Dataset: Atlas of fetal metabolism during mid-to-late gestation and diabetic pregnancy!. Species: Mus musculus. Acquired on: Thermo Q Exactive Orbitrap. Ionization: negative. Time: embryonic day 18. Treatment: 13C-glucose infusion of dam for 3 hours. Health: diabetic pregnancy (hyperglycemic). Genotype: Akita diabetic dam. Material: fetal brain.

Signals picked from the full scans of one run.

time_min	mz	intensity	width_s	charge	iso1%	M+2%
16.70	142.981	2.0e4	17	-	-	-
16.75	456.834	2.0e5	20	-	-	-
16.75	363.859	1.4e5	14	-	-	-
16.75	538.779	1.2e5	14	-	-	-
16.75	100.972	1.1e5	21	-	-	-
16.75	856.672	9.6e4	10	-	-	-
16.75	500.824	8.9e4	14	-	-	-
16.75	122.980	8.9e4	24	-	-	-
16.75	124.000	6.2e4	31	-	-	-
16.75	122.962	5.2e4	20	-	-	-
16.75	372.877	5.0e4	17	-	-	-
16.75	82.973	4.8e4	24	-	-	-
16.75	328.888	4.5e4	14	-	-	-
16.75	99.041	2.9e4	27	-	-	-
16.75	293.898	2.5e4	14	-	-	-
16.75	164.977	2.3e4	14	-	-	-
16.75	184.995	2.2e4	17	-	-	-
16.75	142.050	2.2e4	37	-	-	-
16.82	288.895	2.3e5	17	-	-	-
16.82	100.996	1.6e5	21	-	-	-
16.82	472.808	1.3e5	14	-	-	-
16.82	246.903	8.3e4	21	-	-	-
16.82	266.913	5.8e4	18	-	-	-
16.82	312.875	4.0e4	14	-	-	-
16.82	204.945	3.1e4	17	-	-	-
16.82	184.989	3.0e4	69	-	-	-
16.82	72.973	2.9e4	42	-	-	-
16.82	100.978	2.5e4	17	-	-	-
16.82	100.991	2.4e4	27	-	-	-
16.82	114.957	1.9e4	62	-	-	-
16.82	246.910	1.9e4	14	-	-	-
16.87	382.817	2.5e5	17	-	-	-
16.87	222.923	1.6e5	35	-	-	-
16.87	187.933	1.2e5	18	-	-	-
16.87	178.933	1.1e5	21	-	-	-
16.87	426.807	8.6e4	14	-	-	-
16.87	388.852	8.5e4	14	-	-	-
16.87	138.922	7.4e4	17	-	-	-
16.87	182.955	7.0e4	104	-	-	-
16.87	328.849	7.0e4	14	-	-	-
16.87	138.983	7.0e4	31	-	-	-
16.87	72.961	5.7e4	20	-	-	-
16.87	158.949	5.4e4	35	-	-	-
16.87	100.980	5.2e4	21	-	-	-
16.87	384.815	4.9e4	17	-	-	-
16.87	306.867	4.9e4	24	-	-	-
16.87	269.880	4.3e4	27	-	-	-
16.87	182.904	4.2e4	24	-	-	-
16.87	138.896	3.6e4	27	-	-	-
16.87	94.969	2.0e4	93	-	-	-
16.93	464.763	2.1e5	14	-	-	-
16.93	161.956	1.5e5	31	-	-	-
16.93	262.877	1.5e5	27	-	-	-
16.93	404.825	1.4e5	24	-	-	-
16.93	344.823	9.4e4	34	-	-	-
16.93	244.931	9.1e4	35	-	-	-
16.93	586.701	8.1e4	10	-	-	-
16.93	564.719	7.7e4	17	-	-	-
16.93	466.761	5.3e4	17	-	-	-
16.93	566.717	4.0e4	17	-	-	-
16.93	163.936	3.7e4	31	-	-	-
16.93	520.728	3.4e4	45	-	-	-
16.93	406.823	2.7e4	31	-	-	-
16.93	95.004	2.2e4	121	-	-	-
16.99	480.737	2.0e5	48	-	-	-
16.99	398.791	1.9e5	45	-	-	-
16.99	116.954	1.8e5	31	-	-	-
16.99	238.897	1.7e5	27	-	-	-
16.99	442.781	1.2e5	45	-	-	-
16.99	382.843	1.1e5	27	-	-	-
16.99	482.735	7.4e4	45	-	-	-
16.99	542.737	6.9e4	52	-	-	-
16.99	400.789	6.0e4	38	-	-	-
16.99	602.675	5.6e4	14	-	-	-
16.99	216.930	5.6e4	38	-	-	-
16.99	138.898	5.3e4	20	-	-	-
16.99	504.781	4.7e4	42	-	-	-
16.99	582.692	4.5e4	45	-	-	-
16.99	360.836	4.0e4	20	-	-	-
16.99	444.779	3.5e4	45	-	-	-
16.99	664.675	3.4e4	42	-	-	-
16.99	224.883	2.9e4	20	-	-	-
16.99	182.866	2.5e4	27	-	-	-
16.99	620.646	2.4e4	42	-	-	-
16.99	222.020	2.1e4	84	-	-	-
16.99	704.628	1.9e4	42	-	-	-
16.99	511.736	1.9e4	31	-	-	-
16.99	91.030	1.8e4	306	-	-	-
16.99	862.524	1.7e4	35	-	-	-
17.04	116.925	2.5e5	42	-	-	-
17.04	458.755	1.9e5	48	-	-	-
17.04	322.841	1.9e5	27	-	-	-
17.04	116.963	1.8e5	31	-	-	-
17.04	360.797	1.5e5	27	-	-	-
17.04	161.002	1.3e5	24	-	-	-
17.04	520.755	1.2e5	45	-	-	-
17.04	172.916	1.1e5	90	-	-	-
17.04	116.941	1.1e5	27	-	-	-
17.04	183.028	1.1e5	44	-	-	-
17.04	182.991	1.0e5	52	-	-	-
17.04	422.797	1.0e5	27	-	-	-
17.04	134.969	8.8e4	38	-	-	-
17.04	160.896	8.6e4	14	-	-	-
17.04	580.693	8.5e4	52	-	-	-
17.04	72.952	8.3e4	20	-	-	-
17.04	116.952	7.1e4	31	-	-	-
17.04	460.754	6.5e4	52	-	-	-
17.04	285.854	6.4e4	27	-	-	-
17.04	154.935	6.1e4	17	-	-	-
17.04	138.958	6.0e4	38	-	-	-
17.04	284.885	5.6e4	27	-	-	-
17.04	72.970	5.5e4	20	-	-	-
17.04	198.832	5.4e4	14	-	-	-
17.04	642.693	5.1e4	49	-	-	-
17.04	119.000	5.0e4	27	-	-	-
17.04	100.963	4.9e4	31	-	-	-
17.04	680.649	4.9e4	42	-	-	-
17.04	203.907	4.9e4	24	-	-	-
17.04	220.922	4.6e4	17	-	-	-
17.04	176.938	4.2e4	31	-	-	-
17.04	160.920	4.0e4	24	-	-	-
17.04	236.766	3.7e4	24	-	-	-
17.04	196.925	3.6e4	24	-	-	-
17.04	72.965	3.2e4	27	-	-	-
17.04	140.018	3.2e4	24	-	-	-
17.04	130.974	3.1e4	35	-	-	-
17.04	536.702	2.9e4	45	-	-	-
17.04	115.015	2.7e4	28	-	-	-
17.04	780.605	2.5e4	41	-	-	-
17.04	150.946	2.4e4	24	-	-	-
17.04	240.895	2.4e4	24	-	-	-
17.04	114.979	2.3e4	35	-	-	-
17.04	118.922	2.1e4	35	-	-	-
17.04	840.541	2.0e4	45	-	-	-
17.04	384.841	2.0e4	17	-	-	-
17.04	561.714	1.9e4	38	-	-	-
17.10	294.825	2.1e5	21	-	-	-
17.10	414.765	1.9e5	55	-	-	-
17.10	177.930	1.9e5	21	-	-	-
17.10	242.895	1.8e5	27	-	-	-
17.10	115.974	1.7e5	27	-	-	-
17.10	496.711	1.6e5	52	-	-	-
17.10	474.729	1.6e5	24	-	-	-
17.10	141.972	1.6e5	34	-	-	-
17.10	536.729	1.2e5	27	-	-	-
17.10	376.771	1.2e5	24	-	-	-
17.10	256.869	1.1e5	21	-	-	-
17.10	360.862	1.1e5	21	-	-	-
17.10	232.904	9.9e4	27	-	-	-
17.10	558.711	9.5e4	52	1	39	-
17.10	240.857	9.1e4	21	-	-	-
17.10	430.739	8.3e4	27	-	-	-
17.10	636.685	8.3e4	20	-	-	-
17.10	512.684	8.0e4	24	-	-	-
17.10	400.815	7.7e4	24	-	-	-
17.10	416.763	7.3e4	42	-	-	-
17.10	498.709	7.2e4	49	-	-	-
17.10	174.923	6.9e4	24	-	-	-
17.10	658.667	6.7e4	52	-	-	-
17.10	98.947	6.7e4	27	-	-	-
17.10	156.938	6.6e4	83	-	-	-
17.10	476.727	6.5e4	24	-	-	-
17.10	301.827	6.4e4	24	-	-	-
17.10	620.711	6.3e4	52	-	-	-
17.10	674.640	6.1e4	20	-	-	-
17.10	538.727	5.8e4	24	-	-	-
17.10	202.917	5.8e4	35	-	-	-
17.10	696.623	5.2e4	24	-	-	-
17.10	202.901	5.0e4	21	-	-	-
17.10	498.773	4.9e4	20	-	-	-
17.10	266.010	4.9e4	31	-	-	-
17.10	392.784	4.8e4	17	-	-	-
17.10	159.964	4.6e4	31	-	-	-
17.10	576.683	4.2e4	20	-	-	-
17.10	340.813	4.2e4	20	-	-	-
17.10	138.923	4.1e4	24	-	-	-
17.10	220.851	3.9e4	34	-	-	-
17.10	634.622	3.9e4	38	-	-	-
17.10	432.737	3.9e4	24	-	-	-
17.10	578.687	3.9e4	17	-	-	-
17.10	514.683	3.8e4	24	-	-	-
17.10	598.665	3.8e4	52	-	-	-
17.10	97.964	3.7e4	35	-	-	-
17.10	150.958	3.6e4	66	-	-	-
17.10	612.640	3.5e4	17	-	-	-
17.10	516.719	3.3e4	24	-	-	-
17.10	818.560	3.2e4	41	-	-	-
17.10	182.909	3.2e4	24	-	-	-
17.10	185.026	3.1e4	72	-	-	-
17.10	179.910	3.1e4	24	-	-	-
17.10	141.953	2.9e4	20	-	-	-
17.10	834.534	2.7e4	31	-	-	-
17.10	796.578	2.7e4	24	-	-	-
17.10	182.946	2.7e4	93	-	-	-
17.10	276.895	2.6e4	28	-	-	-
17.10	856.515	2.6e4	38	-	-	-
17.10	758.623	2.3e4	42	-	-	-
17.10	669.656	2.2e4	35	-	-	-
17.10	627.666	2.1e4	41	-	-	-
17.10	134.924	2.1e4	80	-	-	-
